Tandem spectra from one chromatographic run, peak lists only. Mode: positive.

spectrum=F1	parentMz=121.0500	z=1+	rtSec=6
#mz,rel_int
121.0401,30
121.0506,100
121.0734,4
121.0862,2
$$$$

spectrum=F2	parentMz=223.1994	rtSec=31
#mz,rel_int
125.0933,100
125.1050,18
125.1186,13
158.0038,6
217.1903,6
$$$$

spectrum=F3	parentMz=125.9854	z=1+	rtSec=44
#mz,rel_int
104.0482,6
110.0235,60
116.9291,100
116.9371,28
116.9465,13
122.9608,79
122.9712,18
$$$$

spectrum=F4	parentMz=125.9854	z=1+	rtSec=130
#mz,rel_int
101.0314,100
101.0518,9
101.0666,3
103.3440,4
107.6697,8
$$$$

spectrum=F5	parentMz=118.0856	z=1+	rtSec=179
#mz,rel_int
100.1141,5
102.0526,1
102.0945,1
103.0563,3
118.0873,100
$$$$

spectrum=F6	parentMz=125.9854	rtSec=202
#mz,rel_int
110.0988,100
$$$$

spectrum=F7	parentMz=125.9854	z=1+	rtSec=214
#mz,rel_int
106.0651,100
106.0769,16
106.0932,6
$$$$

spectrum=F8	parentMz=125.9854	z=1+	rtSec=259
#mz,rel_int
100.9331,100
$$$$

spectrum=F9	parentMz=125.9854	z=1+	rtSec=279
#mz,rel_int
103.0484,100
$$$$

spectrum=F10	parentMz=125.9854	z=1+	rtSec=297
#mz,rel_int
106.5520,35
106.7178,31
106.9205,38
108.0466,100
116.9109,28
$$$$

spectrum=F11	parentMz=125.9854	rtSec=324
#mz,rel_int
100.9333,18
100.9523,100
100.9605,37
113.1508,11
121.0412,13
$$$$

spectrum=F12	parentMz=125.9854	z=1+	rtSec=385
#mz,rel_int
107.9627,7
109.1018,100
112.0183,4
121.8830,10
$$$$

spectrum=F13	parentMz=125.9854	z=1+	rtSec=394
#mz,rel_int
100.0710,40
100.9565,55
100.9677,8
108.9079,100
108.9243,16
118.9951,10
$$$$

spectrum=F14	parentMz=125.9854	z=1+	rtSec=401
#mz,rel_int
110.0487,100
110.0614,18
$$$$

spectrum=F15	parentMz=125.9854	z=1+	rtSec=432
#mz,rel_int
103.0520,5
103.4328,3
111.9614,27
112.0124,100
115.6825,5
123.2420,10
$$$$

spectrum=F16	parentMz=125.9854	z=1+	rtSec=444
#mz,rel_int
102.2227,6
113.9405,9
119.2116,7
122.7729,7
122.8791,100
$$$$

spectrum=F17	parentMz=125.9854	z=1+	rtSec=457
#mz,rel_int
108.0559,100
112.0998,99
112.1125,22
118.8432,13
$$$$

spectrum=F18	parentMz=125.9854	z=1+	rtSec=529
#mz,rel_int
100.0168,6
100.9590,27
105.0736,100
108.0262,7
$$$$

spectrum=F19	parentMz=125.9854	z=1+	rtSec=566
#mz,rel_int
100.0731,67
100.0819,11
100.9522,100
100.9734,8
112.0852,54
$$$$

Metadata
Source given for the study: Environmental
Instrument: Agilent 6545 LC/Q-TOF
Material: ex vivo human gut microbiome community
Treatment: vorinostat
Data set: Drug metabolism by the human gut microbiome
Tags: Human microbiome, drug metabolism
